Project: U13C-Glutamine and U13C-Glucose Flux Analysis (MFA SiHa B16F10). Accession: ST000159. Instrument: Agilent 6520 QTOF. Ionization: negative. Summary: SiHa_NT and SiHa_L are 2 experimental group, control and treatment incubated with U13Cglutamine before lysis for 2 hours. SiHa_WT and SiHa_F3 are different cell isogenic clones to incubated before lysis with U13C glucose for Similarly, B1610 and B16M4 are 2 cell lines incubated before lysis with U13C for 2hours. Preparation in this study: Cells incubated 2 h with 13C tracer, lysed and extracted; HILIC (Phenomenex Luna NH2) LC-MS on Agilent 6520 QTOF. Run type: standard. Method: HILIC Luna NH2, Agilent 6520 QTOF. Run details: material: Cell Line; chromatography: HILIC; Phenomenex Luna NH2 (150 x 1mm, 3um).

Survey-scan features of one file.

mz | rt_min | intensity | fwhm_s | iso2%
291.100 | 12.85 | 8.0e2 | 41 | -
124.963 | 12.86 | 1.6e3 | 95 | -
276.941 | 12.88 | 1.9e3 | 28 | -
178.977 | 12.88 | 9.6e2 | 8 | -
447.272 | 12.88 | 8.6e2 | 53 | -
118.963 | 12.88 | 7.6e2 | 6 | -
465.166 | 12.93 | 1.1e3 | 13 | -
352.860 | 12.93 | 8.2e2 | 46 | -
254.907 | 12.95 | 7.9e2 | 11 | -
232.061 | 12.95 | 7.8e2 | 46 | -
275.107 | 12.98 | 1.3e3 | 18 | -
223.029 | 12.98 | 1.1e3 | 7 | -
136.939 | 13.03 | 2.1e3 | 12 | -
227.201 | 13.05 | 8.9e2 | 65 | -
277.008 | 13.05 | 8.4e2 | 35 | -
286.903 | 13.06 | 8.3e2 | 16 | -
195.046 | 13.08 | 1.2e3 | 14 | -
289.068 | 13.10 | 1.3e3 | 9 | -
216.921 | 13.11 | 1.0e3 | 29 | -
198.911 | 13.11 | 7.7e2 | 30 | -
204.913 | 13.13 | 8.4e2 | 95 | -
443.135 | 13.16 | 8.2e2 | 14 | -
254.905 | 13.20 | 7.8e2 | 11 | -
180.954 | 13.21 | 8.6e2 | 15 | -
217.004 | 13.21 | 8.2e2 | 11 | -
283.263 | 13.23 | 2.0e3 | 68 | -
331.267 | 13.23 | 1.6e3 | 64 | -
233.047 | 13.26 | 2.0e3 | 71 | -
247.046 | 13.26 | 1.8e3 | 20 | -
140.941 | 13.26 | 8.0e2 | 8 | -
1031.975 | 13.30 | 2.0e3 | 5 | -
1030.012 | 13.30 | 1.8e3 | 8 | -
1033.989 | 13.30 | 1.3e3 | 5 | -
1015.978 | 13.30 | 1.0e3 | 8 | -
855.980 | 13.30 | 1.0e3 | 3 | -
257.046 | 13.30 | 9.3e2 | 16 | -
325.025 | 13.30 | 7.7e2 | 59 | -
361.191 | 13.30 | 7.6e2 | 28 | -
285.099 | 13.31 | 1.7e3 | 46 | -
201.027 | 13.31 | 1.2e3 | 25 | -
432.261 | 13.31 | 9.3e2 | 53 | -
465.158 | 13.31 | 7.7e2 | 6 | -
291.099 | 13.33 | 8.3e2 | 22 | -
442.136 | 13.33 | 7.8e2 | 15 | -
257.043 | 13.36 | 8.8e2 | 18 | -
164.971 | 13.38 | 1.6e3 | 12 | -
192.069 | 13.38 | 1.4e3 | 76 | -
177.035 | 13.38 | 1.4e3 | 8 | -
193.054 | 13.41 | 1.1e3 | 55 | -
192.067 | 13.43 | 1.5e3 | 7 | -
433.292 | 13.46 | 1.3e3 | 46 | -
146.026 | 13.51 | 8.4e2 | 5 | -
1015.987 | 13.53 | 1.4e3 | 8 | -
1031.986 | 13.53 | 1.2e3 | 9 | -
255.024 | 13.53 | 1.1e3 | 56 | -
250.073 | 13.53 | 9.8e2 | 23 | -
908.044 | 13.53 | 7.9e2 | 10 | -
881.018 | 13.53 | 7.7e2 | 16 | -
247.051 | 13.56 | 1.4e3 | 8 | -
289.063 | 13.56 | 1.1e3 | 33 | -
432.259 | 13.58 | 9.7e2 | 6 | -
254.959 | 13.63 | 1.5e3 | 28 | -
174.059 | 13.65 | 1.7e3 | 112 | -
258.923 | 13.65 | 8.3e2 | 47 | -
208.070 | 13.68 | 1.1e3 | 51 | -
289.059 | 13.70 | 1.3e3 | 18 | -
489.289 | 13.71 | 8.5e2 | 18 | -
247.046 | 13.73 | 1.7e3 | 21 | -
146.028 | 13.73 | 1.5e3 | 15 | -
432.262 | 13.73 | 1.0e3 | 41 | -
261.127 | 13.73 | 9.1e2 | 49 | -
211.079 | 13.75 | 8.4e2 | 25 | -
61.988 | 13.76 | 1.0e3 | 10 | -
196.992 | 13.76 | 7.9e2 | 26 | -
253.021 | 13.78 | 1.3e3 | 65 | -
325.018 | 13.78 | 1.1e3 | 10 | -
391.281 | 13.78 | 9.9e2 | 21 | -
459.300 | 13.78 | 8.1e2 | 32 | -
202.052 | 13.80 | 1.1e3 | 83 | -
292.890 | 13.81 | 1.3e3 | 31 | -
447.273 | 13.81 | 1.3e3 | 41 | -
361.189 | 13.81 | 1.1e3 | 39 | -
232.061 | 13.83 | 9.1e2 | 21 | -
176.931 | 13.83 | 8.8e2 | 13 | -
1176.244 | 13.85 | 1.9e3 | 4 | -
261.062 | 13.85 | 1.6e3 | 5 | -
275.105 | 13.85 | 1.4e3 | 59 | -
984.003 | 13.85 | 1.1e3 | 7 | -
318.144 | 13.85 | 8.0e2 | 16 | -
318.149 | 13.86 | 1.0e3 | 56 | -
291.102 | 13.86 | 9.5e2 | 10 | -
285.045 | 13.88 | 9.8e2 | 22 | -
304.165 | 13.90 | 8.6e2 | 7 | -
177.037 | 13.91 | 1.4e3 | 44 | -
201.025 | 13.91 | 1.1e3 | 29 | -
291.099 | 13.91 | 1.0e3 | 8 | -
334.138 | 13.91 | 9.5e2 | 16 | -
750.027 | 13.93 | 1.5e3 | 28 | -
720.060 | 13.95 | 1.4e3 | 27 | -
334.145 | 13.95 | 7.6e2 | 31 | -
619.993 | 13.98 | 9.9e2 | 25 | -
1147.059 | 13.98 | 8.8e2 | 20 | -
237.093 | 13.98 | 8.5e2 | 14 | -
289.061 | 13.98 | 7.7e2 | 15 | -
644.036 | 14.01 | 1.7e3 | 20 | -
448.002 | 14.01 | 1.3e3 | 28 | -
272.958 | 14.01 | 9.6e2 | 18 | -
331.107 | 14.01 | 7.9e2 | 31 | -
426.022 | 14.03 | 1.5e3 | 23 | -
954.613 | 14.03 | 1.3e3 | 14 | -
601.077 | 14.03 | 1.1e3 | 16 | -
1016.132 | 14.03 | 7.8e2 | 15 | -
807.983 | 14.05 | 8.2e2 | 11 | -
691.979 | 14.06 | 1.4e3 | 15 | -
904.576 | 14.06 | 1.0e3 | 15 | -
1004.656 | 14.06 | 8.9e2 | 8 | -
119.135 | 14.08 | 1.3e3 | 8 | -
663.324 | 14.08 | 1.0e3 | 21 | -
643.057 | 14.08 | 9.8e2 | 18 | -
1015.636 | 14.08 | 8.4e2 | 12 | -
328.043 | 14.08 | 7.9e2 | 19 | -
665.111 | 14.10 | 1.6e3 | 15 | -
722.041 | 14.10 | 1.5e3 | 26 | -
541.257 | 14.10 | 1.2e3 | 10 | -
543.061 | 14.11 | 1.4e3 | 25 | -
346.059 | 14.11 | 8.9e2 | 10 | -
1062.024 | 14.15 | 1.0e3 | 9 | -
263.005 | 14.16 | 1.2e3 | 21 | -
274.052 | 14.18 | 8.4e2 | 16 | -
275.106 | 14.20 | 1.1e3 | 18 | -
475.296 | 14.20 | 7.7e2 | 10 | -
208.934 | 14.21 | 1.3e3 | 18 | -
665.103 | 14.21 | 1.2e3 | 10 | -
152.930 | 14.21 | 8.0e2 | 27 | -
195.049 | 14.25 | 2.0e3 | 34 | -
331.269 | 14.26 | 7.7e2 | 7 | -
156.952 | 14.28 | 1.4e3 | 5 | -
258.922 | 14.28 | 9.5e2 | 26 | -
285.103 | 14.28 | 9.3e2 | 15 | -
59.018 | 14.30 | 2.0e3 | 11 | -
232.068 | 14.30 | 8.0e2 | 14 | -
325.025 | 14.31 | 1.2e3 | 34 | -
441.137 | 14.31 | 9.1e2 | 12 | -
235.185 | 14.31 | 7.9e2 | 13 | -
177.046 | 14.33 | 1.4e3 | 7 | -
275.111 | 14.33 | 1.2e3 | 9 | -
255.241 | 14.33 | 1.2e3 | 8 | -
283.269 | 14.33 | 8.5e2 | 13 | -
228.935 | 14.33 | 8.1e2 | 9 | -
176.933 | 14.35 | 9.3e2 | 16 | -
198.963 | 14.35 | 8.5e2 | 9 | -
263.014 | 14.36 | 1.2e3 | 8 | -
274.062 | 14.36 | 1.1e3 | 5 | -
441.142 | 14.36 | 7.9e2 | 7 | -
233.052 | 14.38 | 1.6e3 | 9 | -
150.938 | 14.38 | 1.2e3 | 16 | -
98.956 | 14.38 | 1.2e3 | 11 | -
146.032 | 14.38 | 9.1e2 | 20 | -
489.291 | 14.38 | 8.7e2 | 27 | -
345.098 | 14.41 | 1.0e3 | 7 | -
391.291 | 14.41 | 1.0e3 | 8 | -
292.894 | 14.43 | 2.1e3 | 14 | -
247.050 | 14.43 | 2.0e3 | 13 | -
233.930 | 14.43 | 1.5e3 | 11 | -
134.977 | 14.43 | 1.2e3 | 10 | -
258.926 | 14.43 | 1.2e3 | 7 | -
157.127 | 14.43 | 1.2e3 | 19 | -
331.268 | 14.43 | 9.7e2 | 38 | -
459.311 | 14.43 | 9.0e2 | 12 | -
432.268 | 14.45 | 1.1e3 | 17 | -
288.913 | 14.45 | 1.1e3 | 7 | -
318.150 | 14.46 | 8.5e2 | 9 | -
214.915 | 14.46 | 8.4e2 | 23 | -
193.056 | 14.46 | 7.8e2 | 11 | -
254.960 | 14.46 | 7.6e2 | 13 | -
275.106 | 14.48 | 1.3e3 | 46 | -
441.132 | 14.48 | 1.0e3 | 27 | -
404.231 | 14.48 | 9.1e2 | 81 | -
361.190 | 14.48 | 8.6e2 | 39 | -
120.038 | 14.50 | 1.6e3 | 13 | -
294.896 | 14.50 | 8.0e2 | 13 | -
289.067 | 14.50 | 7.9e2 | 6 | -
247.046 | 14.51 | 1.8e3 | 12 | -
390.255 | 14.51 | 8.5e2 | 14 | -
196.994 | 14.51 | 8.1e2 | 21 | -
176.981 | 14.53 | 1.4e3 | 13 | -
664.102 | 14.53 | 1.3e3 | 10 | -
274.053 | 14.53 | 9.2e2 | 16 | -
691.975 | 14.53 | 8.8e2 | 31 | -
345.088 | 14.53 | 8.4e2 | 9 | -
285.099 | 14.58 | 1.1e3 | 10 | -
607.380 | 14.58 | 9.5e2 | 13 | -
211.080 | 14.60 | 7.7e2 | 15 | -
432.261 | 14.61 | 1.0e3 | 9 | -
146.026 | 14.61 | 1.0e3 | 6 | -
364.892 | 14.61 | 8.1e2 | 14 | -
138.941 | 14.63 | 9.5e2 | 37 | -
176.979 | 14.65 | 1.4e3 | 24 | -
318.147 | 14.65 | 9.4e2 | 50 | -
198.956 | 14.65 | 8.7e2 | 16 | -
405.155 | 14.68 | 1.6e3 | 31 | -
289.061 | 14.68 | 1.1e3 | 9 | -
459.303 | 14.68 | 9.9e2 | 23 | -
235.180 | 14.68 | 9.2e2 | 39 | -
177.037 | 14.70 | 1.2e3 | 17 | -
211.076 | 14.70 | 8.2e2 | 45 | -
461.287 | 14.71 | 1.2e3 | 70 | -
489.295 | 14.75 | 9.2e2 | 11 | -
463.277 | 14.75 | 8.8e2 | 16 | -
266.149 | 14.75 | 8.0e2 | 29 | -
59.015 | 14.76 | 1.7e3 | 114 | -
325.021 | 14.78 | 1.5e3 | 25 | -
253.018 | 14.80 | 9.6e2 | 4 | -
247.046 | 14.81 | 1.7e3 | 41 | -
289.065 | 14.81 | 8.0e2 | 15 | -
233.046 | 14.85 | 1.9e3 | 32 | -
489.287 | 14.85 | 7.9e2 | 14 | -
435.275 | 14.86 | 9.1e2 | 35 | -
274.882 | 14.86 | 8.3e2 | 32 | -
198.957 | 14.90 | 7.8e2 | 5 | -
157.123 | 14.93 | 1.4e3 | 145 | -
253.020 | 14.93 | 9.0e2 | 15 | -
325.019 | 14.95 | 1.2e3 | 7 | -
193.053 | 14.96 | 9.1e2 | 28 | -
196.906 | 14.96 | 7.8e2 | 14 | -
214.912 | 14.98 | 1.3e3 | 10 | -
391.280 | 14.98 | 8.0e2 | 8 | -
457.288 | 15.00 | 8.8e2 | 28 | -
314.027 | 15.01 | 1.1e3 | 7 | -
457.292 | 15.01 | 8.4e2 | 22 | -
176.929 | 15.01 | 8.2e2 | 14 | -
234.923 | 15.03 | 2.0e3 | 84 | -
192.069 | 15.03 | 1.0e3 | 47 | -
434.292 | 15.03 | 7.8e2 | 11 | -
325.024 | 15.05 | 9.4e2 | 11 | -
138.938 | 15.06 | 1.1e3 | 12 | -
366.885 | 15.06 | 8.4e2 | 33 | -
473.288 | 15.08 | 1.4e3 | 167 | -
285.099 | 15.10 | 1.2e3 | 10 | -
581.364 | 15.10 | 9.9e2 | 44 | -
208.069 | 15.10 | 9.6e2 | 83 | -
475.301 | 15.11 | 1.1e3 | 28 | -
314.022 | 15.13 | 1.4e3 | 20 | -
214.915 | 15.13 | 1.1e3 | 37 | -
261.127 | 15.13 | 1.0e3 | 10 | -
459.300 | 15.13 | 9.4e2 | 16 | -
607.380 | 15.13 | 8.6e2 | 45 | -
196.903 | 15.15 | 9.7e2 | 12 | -
233.047 | 15.16 | 1.4e3 | 5 | -
266.151 | 15.16 | 9.5e2 | 8 | -
489.288 | 15.16 | 8.3e2 | 13 | -
361.191 | 15.20 | 8.9e2 | 5 | -
314.026 | 15.21 | 1.1e3 | 18 | -
334.142 | 15.21 | 8.3e2 | 56 | -
371.242 | 15.21 | 8.0e2 | 18 | -
448.268 | 15.23 | 9.9e2 | 39 | -
253.021 | 15.26 | 9.9e2 | 36 | -
287.911 | 15.28 | 1.1e3 | 59 | -
264.008 | 15.28 | 9.7e2 | 20 | -
364.888 | 15.30 | 1.8e3 | 53 | -
352.856 | 15.30 | 1.1e3 | 22 | -
361.184 | 15.30 | 8.5e2 | 18 | -
186.973 | 15.30 | 7.7e2 | 33 | -
307.081 | 15.31 | 1.3e3 | 10 | -
431.236 | 15.31 | 9.4e2 | 19 | -
285.099 | 15.31 | 9.2e2 | 10 | -
435.281 | 15.31 | 7.9e2 | 23 | -
201.025 | 15.31 | 7.6e2 | 16 | -
227.200 | 15.35 | 8.0e2 | 36 | -
177.033 | 15.36 | 1.3e3 | 20 | -
432.257 | 15.36 | 1.2e3 | 6 | -
397.861 | 15.36 | 9.4e2 | 8 | -
294.889 | 15.38 | 1.0e3 | 66 | -
196.906 | 15.38 | 1.0e3 | 12 | -
266.148 | 15.38 | 8.2e2 | 11 | -
318.146 | 15.38 | 7.9e2 | 13 | -
150.933 | 15.40 | 1.7e3 | 128 | -
439.113 | 15.40 | 8.5e2 | 53 | -
174.058 | 15.43 | 1.5e3 | 91 | -
261.129 | 15.43 | 8.4e2 | 19 | -
198.955 | 15.43 | 8.2e2 | 8 | -
448.272 | 15.43 | 8.2e2 | 10 | -
461.286 | 15.45 | 1.2e3 | 43 | -
366.888 | 15.45 | 8.2e2 | 44 | -
176.981 | 15.48 | 1.1e3 | 24 | -
405.156 | 15.50 | 1.6e3 | 14 | -
195.045 | 15.50 | 1.6e3 | 9 | -
264.007 | 15.51 | 1.4e3 | 22 | -
232.063 | 15.51 | 8.0e2 | 13 | -
607.378 | 15.51 | 7.7e2 | 6 | -
247.045 | 15.53 | 1.4e3 | 6 | -
143.107 | 15.53 | 1.0e3 | 136 | -
581.363 | 15.53 | 9.4e2 | 31 | -
235.181 | 15.53 | 9.1e2 | 11 | -
325.163 | 15.55 | 1.3e3 | 21 | -
489.291 | 15.55 | 9.3e2 | 10 | -
449.288 | 15.56 | 1.8e3 | 97 | -
214.913 | 15.56 | 1.1e3 | 28 | -
274.882 | 15.56 | 1.0e3 | 37 | -
138.939 | 15.56 | 8.1e2 | 21 | -
416.267 | 15.58 | 1.6e3 | 195 | -
361.190 | 15.58 | 9.9e2 | 29 | -
155.947 | 15.60 | 2.0e3 | 103 | -
193.057 | 15.60 | 9.3e2 | 30 | -
247.049 | 15.61 | 1.6e3 | 20 | -
514.945 | 15.61 | 1.2e3 | 31 | -
448.270 | 15.61 | 7.7e2 | 32 | -
177.034 | 15.63 | 1.3e3 | 21 | -
434.292 | 15.63 | 8.4e2 | 12 | -
352.857 | 15.65 | 1.3e3 | 27 | -
335.901 | 15.65 | 1.0e3 | 32 | -
176.926 | 15.65 | 1.0e3 | 18 | -
370.868 | 15.66 | 1.3e3 | 46 | -
211.075 | 15.66 | 9.0e2 | 20 | -
364.890 | 15.68 | 1.5e3 | 36 | -
283.263 | 15.68 | 1.4e3 | 97 | -
265.003 | 15.68 | 1.1e3 | 21 | -
314.023 | 15.68 | 8.6e2 | 6 | -
227.201 | 15.68 | 7.9e2 | 13 | -
217.101 | 15.68 | 7.8e2 | 11 | -
340.987 | 15.68 | 7.7e2 | 10 | -
274.879 | 15.70 | 1.2e3 | 13 | -
691.975 | 15.70 | 1.1e3 | 47 | -
188.939 | 15.70 | 1.1e3 | 9 | -
318.146 | 15.70 | 1.0e3 | 16 | -
1030.013 | 15.70 | 9.4e2 | 119 | -
489.289 | 15.70 | 9.4e2 | 7 | -
395.867 | 15.70 | 8.2e2 | 23 | -
1176.238 | 15.70 | 8.2e2 | 18 | -
414.873 | 15.71 | 8.9e2 | 26 | -
233.046 | 15.73 | 1.6e3 | 42 | -
275.106 | 15.73 | 1.4e3 | 57 | -
293.890 | 15.73 | 1.3e3 | 72 | -
412.824 | 15.73 | 1.0e3 | 22 | -
294.892 | 15.73 | 9.8e2 | 7 | -
325.169 | 15.73 | 9.5e2 | 10 | -
304.168 | 15.73 | 8.6e2 | 24 | -
138.942 | 15.73 | 8.6e2 | 22 | -
437.969 | 15.73 | 8.0e2 | 14 | -
465.288 | 15.73 | 8.0e2 | 6 | -
233.925 | 15.75 | 2.0e3 | 9 | -
399.101 | 15.75 | 1.3e3 | 13 | -
456.831 | 15.75 | 8.5e2 | 38 | -
325.022 | 15.75 | 7.8e2 | 7 | -
966.998 | 15.76 | 2.0e3 | 104 | -
195.039 | 15.76 | 1.3e3 | 7 | -
534.808 | 15.76 | 1.0e3 | 32 | -
337.898 | 15.76 | 1.0e3 | 26 | -
434.287 | 15.76 | 9.4e2 | 19 | -
173.076 | 15.76 | 9.3e2 | 50 | -
491.298 | 15.76 | 7.8e2 | 25 | -
264.009 | 15.78 | 1.1e3 | 6 | -
211.079 | 15.78 | 8.6e2 | 13 | -
475.300 | 15.80 | 1.3e3 | 35 | -
261.124 | 15.80 | 9.4e2 | 17 | -
404.231 | 15.80 | 9.2e2 | 17 | -
98.952 | 15.81 | 1.2e3 | 42 | -
399.095 | 15.81 | 9.2e2 | 13 | -
235.110 | 15.81 | 8.9e2 | 15 | -
390.254 | 15.81 | 8.0e2 | 10 | -
111.008 | 15.85 | 1.6e3 | 11 | -
192.069 | 15.85 | 1.1e3 | 66 | -
187.097 | 15.85 | 8.6e2 | 15 | -
729.157 | 15.85 | 8.2e2 | 11 | -
361.185 | 15.86 | 9.9e2 | 15 | -
489.288 | 15.86 | 8.9e2 | 22 | -
217.099 | 15.86 | 8.3e2 | 20 | -
257.925 | 15.88 | 8.9e2 | 46 | -
462.934 | 15.88 | 8.7e2 | 12 | -
607.382 | 15.88 | 8.0e2 | 53 | -
177.039 | 15.90 | 1.2e3 | 20 | -
459.302 | 15.90 | 1.1e3 | 63 | -
418.247 | 15.90 | 8.4e2 | 12 | -
188.937 | 15.91 | 7.7e2 | 8 | -
208.070 | 15.93 | 7.9e2 | 14 | -
247.052 | 15.96 | 9.6e2 | 16 | -
363.207 | 15.96 | 7.6e2 | 10 | -
118.022 | 15.98 | 1.9e3 | 17 | -
176.977 | 15.98 | 1.2e3 | 9 | -
233.044 | 15.98 | 1.2e3 | 15 | -
463.279 | 15.98 | 8.5e2 | 35 | -
235.111 | 16.00 | 7.6e2 | 31 | -
1030.005 | 16.03 | 8.4e2 | 10 | -
135.019 | 16.06 | 1.9e3 | 22 | -
273.022 | 16.06 | 8.1e2 | 6 | -
564.050 | 16.08 | 1.4e3 | 17 | -
586.075 | 16.08 | 1.3e3 | 20 | -
99.009 | 16.08 | 1.1e3 | 16 | -
98.952 | 16.08 | 9.7e2 | 14 | -
159.010 | 16.08 | 9.7e2 | 20 | -
275.101 | 16.10 | 1.5e3 | 11 | -
136.984 | 16.10 | 1.3e3 | 17 | -
304.168 | 16.10 | 7.7e2 | 33 | -
712.135 | 16.11 | 1.7e3 | 20 | -
353.071 | 16.11 | 1.2e3 | 8 | -
116.007 | 16.13 | 1.8e3 | 19 | -
285.097 | 16.13 | 1.3e3 | 50 | -
806.634 | 16.13 | 1.0e3 | 19 | -
997.012 | 16.16 | 1.1e3 | 68 | -
391.946 | 16.18 | 1.3e3 | 22 | -
